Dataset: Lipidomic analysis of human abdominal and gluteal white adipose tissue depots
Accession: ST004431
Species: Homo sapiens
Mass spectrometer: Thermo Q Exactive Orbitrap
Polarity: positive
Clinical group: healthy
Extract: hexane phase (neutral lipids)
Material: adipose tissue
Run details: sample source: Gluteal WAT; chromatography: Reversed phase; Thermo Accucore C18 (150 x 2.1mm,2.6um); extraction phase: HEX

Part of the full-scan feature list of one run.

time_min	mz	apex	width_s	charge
1.08	332.3318	1.8e5	19	-
1.08	448.2920	1.2e5	11	-
1.08	356.3894	7.3e4	24	-
1.08	580.9182	6.1e4	61	-
1.08	624.4425	6.0e4	27	-
1.08	544.4233	5.7e4	112	-
1.08	316.2489	5.3e4	32	-
1.08	432.3330	4.7e4	24	-
1.12	297.1700	8.8e4	22	-
1.12	281.2116	7.2e4	200	-
1.12	297.2065	5.5e4	109	-
1.17	298.2020	6.9e5	11	-
1.17	310.2020	4.9e5	11	-
1.17	326.2333	2.1e5	19	-
1.17	293.1752	1.8e5	13	-
1.17	269.1753	1.2e5	24	-
1.17	376.2705	9.6e4	16	-
1.17	302.1968	7.5e4	43	-
1.17	250.8045	7.1e4	11	-
1.21	342.2282	2.8e5	11	-
1.21	314.2331	9.5e4	27	-
1.21	284.8501	9.5e4	85	-
1.21	425.3167	9.5e4	11	-
1.21	372.2389	8.4e4	27	-
1.21	279.1959	7.2e4	51	-
1.21	353.1948	6.0e4	11	-
1.26	370.2594	1.0e5	21	-
1.26	268.8650	7.0e4	56	-
1.26	307.2484	5.8e4	13	-
1.26	270.8621	3.9e4	16	-
1.30	283.1910	4.5e5	11	-
1.30	325.2016	2.3e5	19	-
1.30	300.2175	1.9e5	13	-
1.30	637.4514	7.3e4	21	-
1.30	340.8642	5.3e4	82	-
1.30	402.2859	4.8e4	13	-
1.30	634.4541	4.0e4	16	-
1.34	323.2223	3.6e5	13	-
1.34	368.2801	1.2e5	11	-
1.34	299.1760	9.5e4	11	-
1.34	368.8230	7.0e4	133	-
1.34	343.2485	4.5e4	16	-
1.39	325.1626	1.7e6	8	-
1.39	348.2386	1.3e6	8	-
1.39	309.2066	4.3e5	16	1
1.39	356.2438	3.2e5	13	-
1.39	280.8908	7.6e4	213	-
1.39	316.1547	6.0e4	19	-
1.39	261.1121	3.9e4	24	-
1.43	666.4727	9.8e4	19	2
1.43	255.9447	6.6e4	85	-
1.43	284.9084	6.5e4	130	-
1.43	780.6713	6.0e4	160	-
1.43	275.2009	6.0e4	69	-
1.43	586.5421	5.9e4	144	-
1.43	262.9264	5.6e4	35	-
1.43	336.8522	5.6e4	56	-
1.43	404.8395	5.3e4	35	-
1.43	663.4547	5.1e4	117	-
1.43	844.7402	4.7e4	45	-
1.43	503.3785	4.6e4	19	-
1.43	776.6408	3.9e4	24	-
1.43	315.1799	3.4e4	21	-
1.48	337.2377	4.3e5	11	-
1.48	281.1752	3.7e5	13	-
1.48	384.2750	1.3e5	21	-
1.48	361.1994	7.5e4	13	-
1.48	286.9491	5.8e4	133	-
1.48	385.8129	5.6e4	114	-
1.48	765.6447	5.5e4	136	-
1.48	294.8676	5.3e4	42	-
1.48	793.7120	5.1e4	29	-
1.48	328.2570	4.7e4	27	-
1.52	337.2013	3.5e5	11	-
1.52	339.2172	2.7e5	19	-
1.52	695.4931	1.2e5	13	2
1.52	408.8517	9.4e4	72	-
1.52	730.5233	7.9e4	210	-
1.52	327.2169	7.9e4	29	-
1.52	722.5946	6.6e4	91	-
1.52	270.2797	5.1e4	37	-
1.52	353.8425	5.1e4	29	-
1.52	836.7341	5.0e4	40	-
1.52	302.1967	5.0e4	24	-
1.52	323.9322	4.9e4	69	-
1.52	369.8277	4.3e4	45	-
1.52	312.2256	4.2e4	35	-
1.52	448.3641	3.9e4	32	-
1.52	263.2011	3.5e4	24	-
1.57	293.1753	1.1e6	11	1
1.57	338.2329	3.4e5	11	-
1.57	289.1780	2.1e5	11	-
1.57	267.9181	7.1e4	144	-
1.61	358.2018	1.5e6	11	1
1.61	313.1440	1.4e6	11	1
1.61	335.1259	1.4e6	8	1
1.61	351.0999	7.7e5	8	-
1.61	312.2538	6.4e5	11	-
1.61	329.2329	1.1e5	13	-
1.61	301.2490	8.3e4	13	-
1.61	420.8250	4.5e4	58	-
1.65	302.3059	6.0e5	11	-
1.65	724.5138	7.0e4	13	2
1.65	624.4421	4.7e4	27	-
1.70	269.2480	2.8e5	11	-
1.70	295.8839	7.2e4	184	-
1.70	319.8801	5.5e4	69	-
1.70	819.7281	3.7e4	27	-
1.79	267.1726	1.1e6	11	1
1.79	337.2742	5.7e4	157	-
1.83	324.2176	1.6e6	11	1
1.83	317.1156	8.4e5	11	-
1.83	753.5357	5.4e4	13	2
1.88	444.3099	3.8e5	11	-
1.88	255.2324	1.0e5	61	-
1.88	476.8391	3.9e4	29	-
1.92	273.1853	1.1e5	13	-
1.92	336.1960	1.0e5	16	-
1.92	536.8925	6.1e4	27	-
1.92	435.8711	4.7e4	77	-
1.92	257.1753	4.5e4	77	-
1.92	462.3300	3.8e4	21	-
1.92	339.2171	3.6e4	13	-
1.96	386.2906	8.7e4	13	-
1.96	444.3326	8.2e4	27	-
1.96	732.5490	6.6e4	11	-
1.96	356.3894	4.6e4	29	-
1.96	287.2418	3.8e4	61	-
1.96	342.2641	3.7e4	24	-
2.01	350.8930	1.4e5	125	-
2.01	688.5224	1.1e5	16	-
2.01	400.3063	6.1e4	24	-
2.01	576.3788	3.8e4	16	-
2.01	863.7910	3.5e4	21	-
2.01	388.3063	3.4e4	40	-
2.05	816.5699	2.5e5	503	-
2.05	644.4953	1.7e5	19	1
2.05	418.8808	9.2e4	173	-
2.05	356.2788	6.4e4	45	-
2.05	343.2485	5.1e4	96	-
2.05	711.5066	4.0e4	24	-
2.05	711.5972	4.0e4	35	-
2.10	600.4691	2.9e5	16	1
2.10	722.5063	9.5e4	19	-
2.10	510.3912	7.6e4	194	-
2.10	308.2800	6.9e4	195	-
2.10	486.8685	6.0e4	117	-
2.10	402.3587	5.8e4	45	-
2.10	294.2150	4.0e4	40	-
2.14	678.4800	2.0e5	16	1
2.14	254.1392	3.5e4	32	-
2.19	556.4429	4.5e5	19	1
2.19	634.4537	4.0e5	19	1
2.19	340.2488	1.1e5	13	-
2.19	267.1598	1.1e5	29	-
2.19	368.2802	1.1e5	16	-
2.23	590.4275	8.5e5	16	1
2.23	512.4168	6.7e5	19	1
2.23	279.1960	7.2e4	40	-
2.23	549.3811	5.2e4	80	-
2.23	516.3548	4.0e4	16	-
2.28	425.2154	7.6e5	11	-
2.28	403.2335	7.3e5	11	-
2.28	448.2917	4.6e5	11	-
2.28	325.2376	6.6e4	157	-
2.28	466.3644	5.5e4	90	-
2.28	793.7127	3.8e4	19	-
2.32	640.4644	1.2e6	559	1
2.32	468.3905	1.0e6	16	1
2.32	772.5435	4.5e5	545	-
2.32	395.7903	7.8e4	160	-
2.32	379.8565	6.8e4	202	-
2.32	377.3103	6.6e4	149	-
2.32	258.2432	5.1e4	13	-
2.32	836.7346	4.4e4	27	-
2.36	596.4382	1.4e6	559	1
2.36	508.3857	1.4e6	711	1
2.36	424.3640	1.3e6	16	1
2.36	728.5173	6.8e5	564	-
2.36	553.4157	4.5e5	553	-
2.36	323.2222	1.8e5	19	-
2.36	287.2222	1.6e5	16	-
2.36	294.8789	1.3e5	304	-
2.36	362.8663	1.3e5	383	-
2.36	369.2642	8.4e4	27	-
2.36	356.2897	5.3e4	130	-
2.36	531.4100	5.2e4	40	-
2.36	305.2474	4.8e4	29	-
2.36	527.8693	4.5e4	64	-
2.41	380.3377	8.5e5	16	1
2.41	486.3798	2.1e5	16	1
2.41	441.3218	1.8e5	16	-
2.41	532.3858	6.7e4	229	-
2.41	507.3301	6.3e4	11	-
2.41	904.6222	6.0e4	163	-
2.41	315.1803	4.5e4	29	-
2.41	862.7503	3.9e4	56	-
2.41	508.3702	3.7e4	45	-
2.45	363.3110	2.7e5	19	-
2.45	686.4970	1.0e5	322	-
2.45	463.3038	9.9e4	11	-
2.45	293.2480	7.1e4	13	-
2.45	447.8446	4.7e4	85	-
2.45	754.6196	4.4e4	51	-
2.50	397.2955	5.6e5	16	1
2.50	336.3113	3.9e5	16	1
2.50	442.3534	3.1e5	13	1
2.50	340.2488	2.4e5	13	-
2.50	419.2774	1.6e5	16	-
2.50	329.2802	1.5e5	19	-
2.50	368.2802	1.1e5	13	-
2.50	271.1545	9.7e4	27	-
2.50	368.2201	4.4e4	16	-
2.54	398.3272	4.8e5	16	1
2.54	376.3066	2.9e5	288	-
2.54	265.1804	1.6e5	27	-
2.54	262.8884	1.1e5	477	-
2.54	527.3680	7.6e4	216	-
2.54	312.2255	5.0e4	48	-
2.54	834.7555	4.4e4	96	-
2.54	906.8450	4.3e4	90	-
2.54	291.2320	3.7e4	19	-
2.59	388.2620	1.4e6	8	-
2.59	307.1908	3.3e5	13	-
2.59	375.2510	2.8e5	16	-
2.59	774.5498	5.9e4	128	-
2.59	320.3164	4.8e4	11	-
2.59	518.3704	4.2e4	72	-
2.63	331.2247	1.6e5	19	-
2.63	326.2693	1.2e5	16	-
2.67	311.2950	2.8e5	13	-
2.67	356.3529	1.4e5	16	-
2.67	342.3736	5.8e4	74	-
2.67	517.3941	4.8e4	21	-
2.67	279.0939	3.9e4	32	-
2.72	552.4120	1.4e6	714	-
2.72	448.4158	1.5e5	16	-
2.72	299.2222	1.2e5	16	-
2.72	427.2462	6.7e4	40	-
2.72	450.3220	6.4e4	11	-
2.72	646.4549	6.3e4	51	-
2.72	315.2729	5.6e4	128	-
2.72	319.2252	4.5e4	80	-
2.72	440.3178	4.3e4	19	-
2.76	706.4540	1.1e5	11	-
2.76	260.1577	4.3e4	72	-
2.81	408.2308	3.0e5	13	-
2.81	363.1723	1.0e5	13	-
2.81	400.2549	3.6e4	24	-
2.85	251.0472	5.7e5	13	1
2.85	492.3646	1.1e5	88	2
2.85	428.3376	9.6e4	21	-
2.85	287.1489	5.4e4	88	-
2.85	430.8546	5.1e4	98	-
2.85	722.5945	4.7e4	27	-
2.85	668.5473	4.1e4	27	-
2.90	470.8532	6.7e4	131	-
2.90	384.3113	6.5e4	11	-
2.90	252.2173	4.0e4	19	-
2.94	463.1316	1.2e5	27	-
2.94	624.4414	7.8e4	69	2
2.94	356.2783	4.9e4	37	-
2.98	570.4583	4.6e5	221	1
2.98	544.3859	1.3e5	16	-
2.98	514.8789	7.8e4	133	-
2.98	386.2901	7.8e4	21	-
2.98	356.3892	7.1e4	107	-
2.98	861.5993	6.4e4	168	-
2.98	836.7354	4.9e4	13	-
2.98	711.5978	4.5e4	35	-
2.98	552.3956	4.4e4	98	-
3.03	604.4429	2.7e5	11	-
3.03	323.2220	1.8e5	13	-
3.03	530.3492	1.2e5	11	-
3.03	502.3177	1.1e5	11	-
3.03	790.5895	1.0e5	176	-
3.03	431.8588	6.1e4	114	-
3.03	656.5827	5.1e4	160	-
3.03	404.3378	4.8e4	98	-
3.03	336.1290	4.6e4	29	-
3.03	371.3160	3.9e4	27	-
3.03	328.0818	3.8e4	27	-
3.07	358.3685	5.7e5	45	1
3.07	333.3004	1.8e5	130	-
3.12	526.4324	5.3e5	186	1
3.12	560.4169	4.5e5	13	1
3.12	500.3594	1.2e5	13	-
3.12	411.1727	1.1e5	75	-
3.12	456.2308	8.3e4	13	-
3.12	558.9046	8.0e4	99	-
3.12	703.5407	6.6e4	139	-
3.12	306.3005	5.9e4	19	-
3.12	371.1018	5.5e4	19	-
3.12	327.2020	5.3e4	32	-
3.16	464.3594	1.1e6	556	1
3.16	380.3377	4.6e5	16	1
3.16	363.3108	1.9e5	16	-
3.16	530.3703	1.4e5	13	-
3.16	480.1583	8.7e4	24	-
3.16	369.3845	6.2e4	35	-
3.16	602.9308	6.0e4	85	-
3.16	352.8979	5.3e4	48	-
3.21	289.2742	1.4e5	112	-
3.21	580.9175	6.2e4	72	-
3.21	331.3405	5.1e4	37	-
3.25	516.3908	6.2e5	13	1
3.25	482.4062	6.0e5	218	1
3.25	336.3113	4.9e5	16	1
3.25	319.2848	4.8e5	13	1
3.25	456.3328	1.8e5	11	-
3.25	746.5637	1.2e5	253	-
3.25	838.7490	5.3e4	130	-
3.25	918.8125	5.3e4	149	-
3.25	482.8563	4.9e4	19	-
3.25	391.8300	4.9e4	122	-
3.30	284.3316	9.0e5	210	1
3.30	352.3215	1.7e5	13	-
3.30	376.2704	1.2e5	13	-
3.30	341.2692	1.1e5	205	-
3.30	460.2938	5.8e4	123	-
3.34	330.3371	2.1e5	170	-
3.34	470.3511	1.2e5	93	-
3.34	536.8919	7.8e4	117	-
3.34	426.3248	6.7e4	109	-
3.34	640.5871	6.4e4	157	-
3.34	314.3421	5.8e4	16	-
3.34	779.6597	5.1e4	144	-
3.34	420.8251	4.8e4	21	-
3.34	427.3900	4.7e4	19	-
3.34	528.4248	4.6e4	40	-
3.34	287.1490	4.3e4	19	-
3.38	420.3329	7.2e5	508	1
3.38	275.2585	3.6e5	16	-
3.38	728.4882	3.3e5	11	-
3.38	292.2850	9.5e4	11	-
3.38	448.3396	7.5e4	176	-
3.38	834.6155	6.2e4	163	-
3.38	504.3210	5.9e4	125	-
3.43	702.4949	1.5e6	11	1
3.43	438.3798	7.8e5	96	1
3.43	472.3641	7.3e5	11	1
3.43	315.2324	5.3e5	8	-
3.43	721.3901	2.4e5	11	-
3.43	378.3216	1.1e5	11	-
3.43	554.4188	1.0e5	255	-
3.43	316.2851	6.6e4	120	-
3.43	372.0666	5.5e4	75	-
3.43	557.4453	5.2e4	61	-
3.43	618.3497	4.6e4	35	-
3.47	615.4871	1.1e5	101	-
3.47	385.3792	6.0e4	46	-
3.52	369.2643	5.6e4	19	-
3.52	429.1229	4.5e4	75	-
3.56	337.2354	1.2e6	11	-
3.56	360.3114	7.6e5	11	-
3.56	332.2801	3.8e5	11	-
3.56	328.3579	1.1e5	162	-
3.61	428.3381	6.2e5	11	-
3.61	270.3160	8.9e4	146	-
3.61	659.5141	8.6e4	147	-
3.65	394.3535	5.7e5	109	1
3.65	430.3901	5.5e5	22	1
3.65	485.3616	1.9e5	13	-
3.65	427.3582	1.1e5	11	-
3.65	425.2885	8.9e4	16	-
3.65	427.2466	4.6e4	13	-
3.70	492.8665	6.7e4	19	-
3.70	680.4817	6.1e4	59	-
3.74	357.3116	3.8e5	13	-
3.74	414.8685	9.3e4	426	-
3.74	638.3095	7.1e4	85	-
3.74	513.0955	5.2e4	96	-
3.79	654.3331	7.0e5	173	1
3.79	484.4173	1.3e5	13	-
3.79	766.6929	6.0e4	179	-
3.79	328.0820	4.6e4	13	-
3.83	377.3269	1.4e5	192	-
3.83	466.4265	1.2e5	13	-
3.83	346.8809	9.9e4	412	-
3.88	418.3171	3.7e5	8	-
3.88	384.3112	3.0e5	11	-
3.88	385.2106	1.3e5	282	-
3.88	476.3594	1.1e5	176	-
3.88	446.3484	1.1e5	191	-
3.88	733.5196	8.4e4	91	-
3.88	646.4726	7.0e4	24	-
3.88	474.3435	6.2e4	187	-
3.88	672.5259	5.9e4	32	-
3.92	375.3224	3.4e5	160	1
3.92	484.4370	2.3e5	13	-
3.92	353.3420	2.2e5	11	-
3.92	637.3062	2.0e5	109	-
3.92	370.3687	7.5e4	27	-
3.92	655.5719	6.6e4	200	-
3.92	431.8588	6.2e4	69	-
3.92	372.1667	6.1e4	136	-
3.92	865.7691	6.1e4	35	-
3.92	385.8734	5.4e4	27	-
3.92	906.8453	5.0e4	27	-
3.92	722.5946	4.7e4	43	-
